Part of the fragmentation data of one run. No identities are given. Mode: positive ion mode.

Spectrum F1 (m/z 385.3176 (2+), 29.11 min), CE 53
mass/charge      I(rel)
   680.5118          44
   679.5113         100
   343.3065          25
   340.7623          28
   340.2591          61
   210.1490          70
   209.1649          63
   182.1538          24
   100.1123         100
    55.0545          50

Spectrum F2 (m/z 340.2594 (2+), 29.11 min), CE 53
mass/charge      I(rel)
   452.3598          28
   343.3068          47
   340.2593          82
   277.2290          38
   276.7277          84
   227.1753          34
   213.1780          28
   210.1490          58
   182.1540          33
   100.1122         100

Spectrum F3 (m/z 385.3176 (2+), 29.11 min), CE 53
mass/charge      I(rel)
   681.5220          14
   680.5130          47
   679.5112         100
   340.7607          34
   340.2593          79
   210.1492          54
   209.1646          25
   182.1544          16
   100.1122          48
    55.0545          21

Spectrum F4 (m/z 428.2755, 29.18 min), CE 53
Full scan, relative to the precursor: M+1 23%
mass/charge      I(rel)
   326.8437          61
   313.1763          38
   303.8278          52
   280.8116          47
   193.1338          69
   189.8813          36
   146.9801          37
   144.9822          37
    64.9273         100
    62.9292          64

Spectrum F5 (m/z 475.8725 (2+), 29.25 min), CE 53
mass/charge      I(rel)
   454.3454          17
   453.8454          56
   453.3440         100
   444.3376          15
   343.3036          13
   212.0954           9
   210.1491          28
   209.1656          14
   182.1540          15
   100.1122          37

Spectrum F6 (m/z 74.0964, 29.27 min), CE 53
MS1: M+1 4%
mass/charge      I(rel)
    74.0965         100

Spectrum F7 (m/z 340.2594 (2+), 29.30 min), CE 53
mass/charge      I(rel)
   452.3592          28
   343.3063          50
   340.2594          90
   277.2292          31
   276.7278          94
   227.1750          41
   213.1779          32
   210.1490          63
   182.1541          34
   100.1122         100

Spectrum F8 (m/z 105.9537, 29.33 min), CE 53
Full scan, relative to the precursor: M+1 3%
mass/charge      I(rel)
   105.9544           2
    88.0758           4
    70.0653           3
    64.9274         100
    62.9292           4

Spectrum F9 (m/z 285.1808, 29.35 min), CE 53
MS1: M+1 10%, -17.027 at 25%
mass/charge      I(rel)
   249.1846          99
   241.1543          83
   177.1280          38
   161.0963          84
   144.9822          53
    74.0963          45
    62.9292          75
    60.0809         100
    59.0606          58
    58.0651          45

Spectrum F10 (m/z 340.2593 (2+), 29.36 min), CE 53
mass/charge      I(rel)
   343.3067          46
   340.2596          69
   277.2293          29
   276.7279          76
   227.1754          31
   213.1780          25
   210.1491          48
   209.1649          24
   182.1540          30
   100.1123         100

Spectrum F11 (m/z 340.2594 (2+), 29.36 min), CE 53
mass/charge      I(rel)
   452.3598          25
   343.3065          45
   340.2594          68
   277.2292          32
   276.7277          78
   227.1753          39
   210.1490          61
   209.1649          24
   182.1540          34
   100.1122         100

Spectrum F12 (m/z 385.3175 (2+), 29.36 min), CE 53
mass/charge      I(rel)
   680.5135          40
   679.5106         100
   343.3057          14
   340.7610          29
   340.2596          78
   210.1491          38
   209.1647          23
   100.1123          59
    83.0855          14
    55.0544          29

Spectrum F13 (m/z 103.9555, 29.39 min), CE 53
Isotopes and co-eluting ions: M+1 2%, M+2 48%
mass/charge      I(rel)
   103.9555           2
    62.9292         100
    58.0652           1

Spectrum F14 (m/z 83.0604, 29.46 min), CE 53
mass/charge      I(rel)
    83.0604         100
    64.0851           6
    63.7999           7
    62.6357           6
    62.6324           6
    56.0496          24

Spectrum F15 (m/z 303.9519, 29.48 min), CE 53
mass/charge      I(rel)
   286.9404           8
   263.9256           4
   244.8775           7
   210.8995           3
   187.8829           4
   144.9823           4
   121.9660           4
    75.0998           8
    74.0965         100
    62.9293          17

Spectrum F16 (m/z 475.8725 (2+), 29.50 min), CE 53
mass/charge      I(rel)
   569.4728          10
   454.3475          17
   453.8452          54
   453.3438         100
   444.3372          17
   212.0953          12
   210.1489          33
   209.1656          13
   182.1544          19
   100.1123          37

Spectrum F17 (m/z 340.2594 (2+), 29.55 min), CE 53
mass/charge      I(rel)
   452.3595          24
   343.3065          44
   340.2594          76
   277.2291          30
   276.7279          78
   227.1752          34
   213.1780          30
   210.1489          58
   182.1540          31
   100.1122         100

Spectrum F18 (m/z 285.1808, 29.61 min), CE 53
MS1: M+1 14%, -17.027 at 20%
mass/charge      I(rel)
   249.1841         100
   241.1543          86
   240.2316          54
   239.1395          62
   212.0973          53
   171.1134          62
   161.0960          90
    62.9292          97
    60.0809          98
    59.0605          73

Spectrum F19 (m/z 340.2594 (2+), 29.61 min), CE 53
mass/charge      I(rel)
   343.3066          38
   340.2593          76
   277.2296          25
   276.7278          68
   227.1754          37
   213.1780          27
   210.1491          51
   209.1650          24
   182.1541          31
   100.1122         100

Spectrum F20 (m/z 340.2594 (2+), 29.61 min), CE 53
mass/charge      I(rel)
   452.3596          24
   343.3066          44
   340.2595          73
   277.2296          34
   276.7278          76
   227.1754          35
   213.1781          26
   210.1490          51
   182.1540          28
   100.1123         100

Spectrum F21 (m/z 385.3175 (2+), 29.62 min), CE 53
mass/charge      I(rel)
   680.5146          43
   679.5109         100
   343.3082          15
   340.7616          28
   340.2593          79
   227.1755          12
   210.1494          40
   209.1649          29
   100.1122          53
    55.0545          23

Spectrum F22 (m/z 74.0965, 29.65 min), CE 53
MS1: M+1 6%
mass/charge      I(rel)
    74.0965         100

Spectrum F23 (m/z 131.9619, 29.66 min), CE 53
mass/charge      I(rel)
   121.9662          31
   109.9488           2
   107.9506           3
   103.9556           5
    89.9399           1
    88.0758           1
    86.0965          11
    80.9395           1
    64.9274           3
    62.9292         100

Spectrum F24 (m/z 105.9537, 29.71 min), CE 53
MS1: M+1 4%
mass/charge      I(rel)
   105.9542           1
    88.0758           5
    70.0653           4
    64.9274         100
    62.9293           4

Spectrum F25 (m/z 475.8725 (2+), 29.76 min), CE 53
mass/charge      I(rel)
   454.3467          18
   453.8453          54
   453.3437         100
   444.8381          11
   444.3387          18
   389.8129          13
   210.1492          33
   209.1647          15
   182.1543          16
   100.1123          37

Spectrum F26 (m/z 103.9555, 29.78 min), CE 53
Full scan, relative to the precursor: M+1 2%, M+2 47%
mass/charge      I(rel)
   103.9561           3
    62.9292         100

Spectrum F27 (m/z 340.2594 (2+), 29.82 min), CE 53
mass/charge      I(rel)
   452.3593          30
   343.3065          45
   340.2592          86
   277.2293          30
   276.7278          89
   227.1752          39
   213.1780          30
   210.1490          55
   182.1540          30
   100.1122         100

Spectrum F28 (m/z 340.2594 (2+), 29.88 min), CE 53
mass/charge      I(rel)
   452.3590          26
   343.3065          51
   340.2594          86
   277.2292          28
   276.7277          85
   227.1754          42
   213.1780          28
   210.1491          57
   182.1541          30
   100.1122         100

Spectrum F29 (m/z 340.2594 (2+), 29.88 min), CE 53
mass/charge      I(rel)
   452.3597          24
   343.3065          42
   340.2592          66
   277.2293          29
   276.7277          73
   227.1751          31
   213.1778          27
   210.1490          52
   182.1540          30
   100.1122         100

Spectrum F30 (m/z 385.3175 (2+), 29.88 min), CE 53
mass/charge      I(rel)
   680.5148          44
   679.5109         100
   343.3072          14
   340.7612          34
   340.2596          88
   336.2283          13
   210.1490          47
   209.1645          33
   100.1122          55
    55.0545          33

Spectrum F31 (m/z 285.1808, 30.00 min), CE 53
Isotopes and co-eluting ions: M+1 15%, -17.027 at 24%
mass/charge      I(rel)
   285.1833          57
   249.1861          82
   239.1392         100
   212.0933          41
   193.1339          43
   161.0964          72
   144.9819          44
   125.1077          34
    62.9291          84
    60.0807          67

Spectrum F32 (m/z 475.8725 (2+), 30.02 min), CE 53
mass/charge      I(rel)
   454.3482          17
   453.8458          54
   453.3438         100
   444.3386          20
   227.1750          14
   210.1488          28
   209.1649          12
   182.1538          16
   100.1123          38
    83.0855          11

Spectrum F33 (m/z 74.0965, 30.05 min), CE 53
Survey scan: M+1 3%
mass/charge      I(rel)
    74.0965         100

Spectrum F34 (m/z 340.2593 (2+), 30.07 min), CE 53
mass/charge      I(rel)
   452.3589          26
   343.3064          47
   340.2592          92
   277.2291          26
   276.7278          96
   227.1752          35
   210.1490          57
   209.1649          25
   182.1540          33
   100.1122         100

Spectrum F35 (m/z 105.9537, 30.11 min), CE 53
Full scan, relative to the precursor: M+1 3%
mass/charge      I(rel)
   105.9542           2
    88.0758           6
    70.0651           4
    64.9274         100
    62.9293           4

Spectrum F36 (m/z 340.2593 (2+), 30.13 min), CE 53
mass/charge      I(rel)
   452.3593          26
   343.3065          43
   340.2593          78
   277.2292          27
   276.7278          74
   227.1751          31
   213.1780          26
   210.1489          58
   182.1540          35
   100.1123         100

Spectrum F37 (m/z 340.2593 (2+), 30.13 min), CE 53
mass/charge      I(rel)
   452.3591          25
   343.3064          51
   340.2594          79
   277.2292          29
   276.7277          83
   227.1752          37
   213.1780          31
   210.1490          58
   182.1539          32
   100.1122         100

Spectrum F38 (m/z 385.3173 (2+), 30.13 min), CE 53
mass/charge      I(rel)
   680.5131          50
   679.5112         100
   343.3051          13
   340.7607          25
   340.2598          69
   210.1488          46
   209.1649          31
   100.1122          55
    83.0855          15
    55.0545          27

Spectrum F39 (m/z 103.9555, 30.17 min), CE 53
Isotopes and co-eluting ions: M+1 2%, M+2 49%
mass/charge      I(rel)
   103.9561           2
    62.9292         100
    58.0653           1

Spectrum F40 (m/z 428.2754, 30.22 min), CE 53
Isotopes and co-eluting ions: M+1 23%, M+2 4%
mass/charge      I(rel)
   365.2067          44
   326.8439          36
   313.1759          59
   303.8278          45
   193.1333         100
   189.8812          34
   144.9820          41
    92.0584          52
    64.9274          90
    62.9292          73

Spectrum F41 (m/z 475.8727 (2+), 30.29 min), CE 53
mass/charge      I(rel)
   569.4757          16
   454.3474          17
   453.8454          58
   453.3436         100
   444.3385          15
   389.8092          12
   343.3075          14
   210.1490          35
   182.1545          13
   100.1123          40

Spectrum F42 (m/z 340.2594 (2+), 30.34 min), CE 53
mass/charge      I(rel)
   452.3590          27
   343.3064          44
   340.2593          82
   277.2294          30
   276.7276          78
   227.1750          35
   213.1780          28
   210.1490          54
   182.1539          33
   100.1122         100

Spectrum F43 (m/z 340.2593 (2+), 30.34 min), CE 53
mass/charge      I(rel)
   452.3598          26
   343.3064          45
   340.2593          80
   277.2293          32
   276.7277          78
   227.1752          34
   213.1779          27
   210.1490          54
   182.1540          29
   100.1122         100

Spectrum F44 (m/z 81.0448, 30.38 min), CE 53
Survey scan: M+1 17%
mass/charge      I(rel)
    81.0448          85
    62.9291           4
    55.0373           8
    54.0341         100
    53.9977           7

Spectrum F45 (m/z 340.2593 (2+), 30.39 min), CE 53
mass/charge      I(rel)
   343.3066          46
   340.2593          58
   277.2292          28
   276.7278          66
   227.1751          31
   210.1490          52
   209.1649          22
   182.1539          31
   100.1122         100
    55.0545          22

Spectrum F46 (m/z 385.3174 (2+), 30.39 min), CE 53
mass/charge      I(rel)
   680.5155          49
   679.5107         100
   343.3080          25
   340.7614          34
   340.2594          88
   227.1750          19
   210.1491          64
   209.1646          38
   100.1123          76
    55.0544          31

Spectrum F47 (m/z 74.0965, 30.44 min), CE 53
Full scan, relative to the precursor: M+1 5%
mass/charge      I(rel)
    74.0965         100

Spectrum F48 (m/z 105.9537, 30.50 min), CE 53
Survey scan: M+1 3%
mass/charge      I(rel)
   105.9541           3
    88.0758           7
    70.0652           5
    64.9274         100
    62.9293           4

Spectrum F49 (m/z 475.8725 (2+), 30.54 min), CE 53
mass/charge      I(rel)
   454.3453          16
   453.8452          60
   453.3441         100
   444.3379          18
   389.8104          12
   210.1491          33
   209.1660          12
   182.1544          24
   100.1123          43
    92.0571          12

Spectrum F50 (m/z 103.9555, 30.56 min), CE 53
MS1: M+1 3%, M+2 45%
mass/charge      I(rel)
   103.9559           2
    92.0582           1
    62.9292         100
    60.0811           1
    58.0655           2

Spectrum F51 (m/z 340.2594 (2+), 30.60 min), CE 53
mass/charge      I(rel)
   452.3596          28
   343.3064          45
   340.2593          96
   277.2293          26
   276.7277          88
   227.1752          34
   213.1780          28
   210.1489          56
   182.1540          34
   100.1122         100

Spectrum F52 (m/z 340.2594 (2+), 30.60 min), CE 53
mass/charge      I(rel)
   452.3592          27
   343.3064          47
   340.2594          76
   277.2293          30
   276.7278          71
   227.1752          35
   210.1489          58
   209.1648          27
   182.1540          34
   100.1122         100

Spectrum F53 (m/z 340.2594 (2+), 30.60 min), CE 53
mass/charge      I(rel)
   452.3598          26
   343.3066          45
   340.2594          78
   277.2291          34
   276.7278          78
   227.1753          31
   213.1782          27
   210.1490          57
   182.1541          34
   100.1123         100

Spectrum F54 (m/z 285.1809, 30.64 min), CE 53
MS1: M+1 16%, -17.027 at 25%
mass/charge      I(rel)
   285.1827          77
   249.1843         100
   241.1555          86
   239.1385          91
   171.1131          74
   161.0959          99
    92.0591          94
    62.9291          66
    60.0808          94
    59.0605          84

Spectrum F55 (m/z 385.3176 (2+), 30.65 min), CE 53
mass/charge      I(rel)
   680.5083          39
   679.5101         100
   340.7607          38
   340.2595          68
   227.1757          19
   210.1494          60
   209.1655          36
   182.1545          17
   100.1123          65
    55.0545          34

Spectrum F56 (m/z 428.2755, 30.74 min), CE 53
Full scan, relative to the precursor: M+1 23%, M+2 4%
mass/charge      I(rel)
   383.2152          41
   365.2072          51
   326.8436          33
   313.1760          90
   303.8286          34
   193.1335         100
   144.9824          37
    92.0560          34
    64.9273          68
    62.9292          88

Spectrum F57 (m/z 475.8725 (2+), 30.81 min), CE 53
mass/charge      I(rel)
   454.3472          14
   453.8456          55
   453.3442         100
   444.3393          18
   389.8106          15
   210.1489          28
   209.1649          12
   182.1537          16
   100.1122          38
    92.0585          12

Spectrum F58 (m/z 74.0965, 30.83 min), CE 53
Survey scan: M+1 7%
mass/charge      I(rel)
    74.0965         100

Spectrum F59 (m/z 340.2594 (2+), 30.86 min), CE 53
mass/charge      I(rel)
   452.3598          24
   343.3065          46
   340.2594          89
   277.2293          26
   276.7277          78
   227.1753          33
   213.1779          26
   210.1490          49
   182.1541          31
   100.1122         100

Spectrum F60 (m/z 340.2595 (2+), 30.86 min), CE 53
mass/charge      I(rel)
   452.3597          28
   343.3064          48
   340.2595          86
   277.2292          34
   276.7278          84
   227.1753          34
   213.1782          26
   210.1490          60
   182.1541          31
   100.1122         100

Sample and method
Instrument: Thermo Q Exactive Orbitrap
Sample: method: MS/MS positive mode; run type: pooled QC; material: Cultured cells; chromatography: HILIC; SeQuant ZIC-pHILIC (150 x 4.2 mm, 5 um)
Study: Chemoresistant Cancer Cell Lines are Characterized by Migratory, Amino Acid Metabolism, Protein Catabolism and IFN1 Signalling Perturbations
